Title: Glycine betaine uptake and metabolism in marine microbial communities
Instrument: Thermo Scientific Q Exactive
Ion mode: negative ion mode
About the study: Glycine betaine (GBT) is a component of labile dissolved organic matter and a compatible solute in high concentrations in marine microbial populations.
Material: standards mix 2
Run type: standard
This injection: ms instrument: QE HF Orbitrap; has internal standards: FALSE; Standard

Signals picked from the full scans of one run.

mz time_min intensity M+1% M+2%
109.0397 8.98 7.5e5 - -
138.0221 8.99 9.2e6 4 5
359.1134 9.01 9.9e5 13 -
60.9830 9.05 1.5e6 - -
71.0127 9.10 9.2e5 - -
106.0400 9.11 4.1e6 6 -
107.0352 9.11 1.7e6 - -
132.0557 9.11 1.1e6 - -
60.8695 9.14 8.5e5 - -
83.0239 9.17 8.3e5 - -
60.9831 9.22 1.4e6 - -
146.0814 9.28 7.0e5 - -
83.0239 9.33 1.0e6 - -
61.0004 9.34 1.5e6 - -
145.0511 9.39 7.2e5 - -
282.0847 9.42 4.7e6 13 -
233.1030 9.42 1.2e6 12 -
60.9835 9.50 1.3e6 - -
60.9671 9.53 9.2e5 - -
60.9829 9.60 1.4e6 - -
60.9880 9.67 6.8e6 - -
60.0080 9.67 2.3e6 - -
61.0004 9.72 1.4e6 - -
116.9275 9.74 3.4e6 - -
105.9348 9.74 9.0e5 - -
109.0397 9.75 1.0e6 - -
60.9835 9.80 1.4e6 - -
61.0016 9.82 1.0e6 - -
60.9831 9.94 1.6e6 - -
141.0661 10.03 1.4e7 7 -
305.1236 10.03 8.7e5 15 -
60.8695 10.09 7.0e5 - -
61.0010 10.10 1.3e6 - -
106.0400 10.15 5.5e6 6 -
107.0352 10.15 1.8e6 - -
83.0239 10.15 1.3e6 - -
65.0134 10.15 8.8e5 - -
145.0511 10.15 7.9e5 - -
91.0290 10.15 7.3e5 - -
219.0872 10.18 2.1e6 11 -
60.8695 10.18 8.0e5 - -
253.0931 10.22 4.7e6 10 2
60.9959 10.27 6.5e6 - -
61.0004 10.29 1.3e6 - -
262.0935 10.29 1.0e6 16 -
60.9834 10.32 1.5e6 - -
60.8695 10.36 7.9e5 - -
60.9800 10.38 8.4e5 - -
391.5719 10.44 7.7e5 45 -
106.0400 10.45 5.4e6 - -
109.0397 10.45 1.4e6 - -
784.1509 10.45 1.2e6 - -
145.0511 10.45 8.3e5 - -
60.9879 10.47 6.7e6 - -
61.0004 10.47 1.6e6 - -
60.9830 10.51 1.5e6 - -
103.0390 10.53 1.7e7 4 2
117.0183 10.53 4.8e6 4 -
344.0406 10.53 4.6e6 12 -
203.0558 10.53 2.7e6 13 -
85.0284 10.53 1.0e6 - -
106.0400 10.56 5.0e6 - -
132.0558 10.56 1.2e6 - -
60.9824 10.56 9.3e5 - -
455.0980 10.63 1.5e6 18 -
61.0169 10.68 7.1e5 - -
90.9702 10.71 1.3e6 - -
74.9926 10.71 1.3e6 - -
61.0007 10.76 1.5e6 - -
60.9958 10.77 7.1e6 - -
124.0063 10.81 1.3e6 - -
60.9830 10.90 1.5e6 - -
124.0064 10.93 1.1e7 2 5
60.0080 10.97 2.0e6 - -
107.0352 11.05 1.1e6 - -
60.9879 11.13 6.7e6 - -
239.1150 11.19 2.6e6 11 -
61.0005 11.19 1.5e6 - -
60.9958 11.22 8.0e6 - -
61.0010 11.22 1.5e6 - -
60.9831 11.22 1.4e6 - -
83.0239 11.24 8.5e5 - -
60.9879 11.27 7.0e6 - -
187.0607 11.30 2.2e6 - -
664.1189 11.30 1.1e6 33 -
90.9702 11.33 1.5e6 - -
60.9834 11.33 1.2e6 - -
60.9671 11.35 7.9e5 - -
61.0171 11.35 7.7e5 - -
165.0186 11.37 7.1e5 - -
195.0506 11.40 3.1e6 - -
60.9826 11.47 1.2e6 - -
83.0239 11.50 9.3e5 - -
61.0015 11.52 1.2e6 - -
60.9833 11.52 1.2e6 - -
106.0400 11.58 3.7e6 - -
107.0352 11.58 1.1e6 - -
109.0397 11.58 1.0e6 - -
132.0557 11.58 8.6e5 - -
74.9926 11.66 1.6e6 - -
